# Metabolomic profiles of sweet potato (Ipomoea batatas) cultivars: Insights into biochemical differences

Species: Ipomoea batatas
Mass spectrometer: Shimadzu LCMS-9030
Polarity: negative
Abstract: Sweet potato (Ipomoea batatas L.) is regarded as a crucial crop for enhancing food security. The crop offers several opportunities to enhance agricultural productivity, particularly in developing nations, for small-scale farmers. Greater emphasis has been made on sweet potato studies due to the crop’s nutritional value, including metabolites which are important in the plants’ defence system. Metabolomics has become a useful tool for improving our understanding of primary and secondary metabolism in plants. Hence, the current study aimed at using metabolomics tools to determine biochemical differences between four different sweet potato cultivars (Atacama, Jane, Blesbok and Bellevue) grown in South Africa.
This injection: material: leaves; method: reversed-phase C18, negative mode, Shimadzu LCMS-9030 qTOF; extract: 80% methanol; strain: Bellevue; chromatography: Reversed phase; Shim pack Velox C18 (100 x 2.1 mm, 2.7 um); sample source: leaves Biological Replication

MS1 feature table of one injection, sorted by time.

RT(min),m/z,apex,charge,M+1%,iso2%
3.93,863.1698,1.7e3,-,-,-
3.93,464.2592,1.3e3,-,-,-
3.93,306.9771,1.1e3,-,-,-
3.94,515.6837,2.8e3,-,-,-
3.94,550.0934,2.4e3,-,-,-
3.94,739.2467,1.5e3,1,41,-
3.94,511.0896,1.2e3,-,-,-
3.94,221.0665,1.0e3,-,-,-
3.94,881.1262,2.3e3,1,42,-
3.94,474.1133,1.8e3,-,-,-
3.94,519.2518,1.3e3,-,-,-
3.94,526.1125,1.0e3,-,-,-
3.94,192.9996,9.7e2,-,-,-
3.94,981.2540,9.6e2,-,-,-
3.94,329.1248,1.8e3,1,25,-
3.94,509.0888,1.8e3,-,-,-
3.94,864.1740,9.6e2,-,-,-
3.94,965.2617,9.4e2,-,-,-
3.95,594.1553,1.9e3,-,-,-
3.95,515.0335,1.5e3,-,-,-
3.95,516.2099,1.5e3,-,-,-
3.95,871.2301,1.4e3,-,-,-
3.95,487.1258,1.2e3,-,-,-
3.95,515.7336,2.0e3,-,-,-
3.95,563.1783,1.9e3,1,35,-
3.95,529.0998,1.6e3,-,-,-
3.95,999.2406,9.9e2,-,-,-
3.95,369.1187,9.6e2,-,-,-
3.95,387.1094,3.7e3,1,26,-
3.95,525.1080,2.5e3,-,-,-
3.95,364.9982,2.5e3,1,21,-
3.95,134.0364,2.1e3,-,-,-
3.95,305.1065,1.6e3,-,-,-
3.95,507.1089,1.5e3,-,-,-
3.95,408.0890,1.3e3,-,-,-
3.95,981.2678,1.1e3,-,-,-
3.96,649.1584,3.4e3,-,-,-
3.96,725.2110,2.6e3,1,42,-
3.96,516.6377,2.2e3,-,-,-
3.96,977.2353,1.9e3,1,64,90
3.96,337.1513,1.9e3,-,-,-
3.96,517.5618,1.0e3,-,-,-
3.96,693.2804,1.0e3,-,-,-
3.96,343.1069,1.0e3,-,-,-
3.96,922.3836,1.0e3,-,-,-
3.96,259.0251,3.3e3,-,-,-
3.96,503.1219,2.1e3,1,35,-
3.96,465.1444,1.7e3,-,-,-
3.96,451.1023,1.4e3,-,-,-
3.96,839.2060,1.1e3,-,-,-
3.97,661.1588,1.6e3,-,-,-
3.97,583.1111,1.4e3,-,-,-
3.97,407.1921,1.4e3,-,-,-
3.97,627.1441,1.1e3,-,-,-
3.97,193.5012,1.1e3,-,-,-
3.97,696.1661,3.0e3,-,-,-
3.97,448.0972,2.2e3,-,-,-
3.97,193.2523,1.6e3,-,-,-
3.97,475.2197,1.5e3,-,-,-
3.97,650.1619,1.3e3,-,-,-
3.97,905.2200,1.1e3,-,-,-
3.97,193.3944,1.0e3,-,-,-
3.97,583.2081,9.9e2,-,-,-
3.97,550.2029,1.9e3,-,-,-
3.97,514.9937,1.7e3,-,-,-
3.97,193.3439,1.5e3,-,-,-
3.97,193.3620,1.1e3,-,-,-
3.97,516.0640,1.0e3,-,-,-
3.97,193.6665,9.7e2,-,-,-
3.98,133.0691,1.6e3,-,-,-
3.98,132.9935,1.2e3,-,-,-
3.98,449.1490,1.1e3,-,-,-
3.98,415.1519,1.0e3,-,-,-
3.98,588.2500,3.9e3,-,-,-
3.98,507.1883,3.5e3,-,-,-
3.98,221.0855,1.8e3,-,-,-
3.98,405.2006,1.6e3,-,-,-
3.98,491.1189,1.5e3,-,-,-
3.98,193.2742,1.3e3,-,-,-
3.98,193.3240,1.1e3,-,-,-
3.99,533.0951,3.3e3,1,28,21
3.99,559.1470,3.1e3,1,36,19
3.99,515.8006,1.8e3,-,-,-
3.99,914.1449,1.4e3,1,48,-
3.99,669.1846,1.1e3,-,-,-
3.99,203.0751,9.9e2,-,-,-
3.99,671.2009,1.9e3,-,-,-
3.99,771.1873,9.9e2,-,-,-
3.99,193.4876,9.5e2,-,-,-
3.99,527.0509,2.6e3,1,31,-
3.99,264.0994,2.1e3,-,-,-
3.99,411.1337,1.8e3,-,-,-
3.99,516.6382,1.6e3,-,-,-
3.99,589.2518,1.3e3,-,-,-
3.99,869.2128,1.2e3,-,-,-
3.99,999.2721,9.5e2,-,-,-
4.00,515.0169,2.4e3,-,-,-
4.00,479.1966,2.0e3,1,35,-
4.00,509.1687,1.7e3,-,-,-
4.00,300.0277,1.3e3,-,-,-
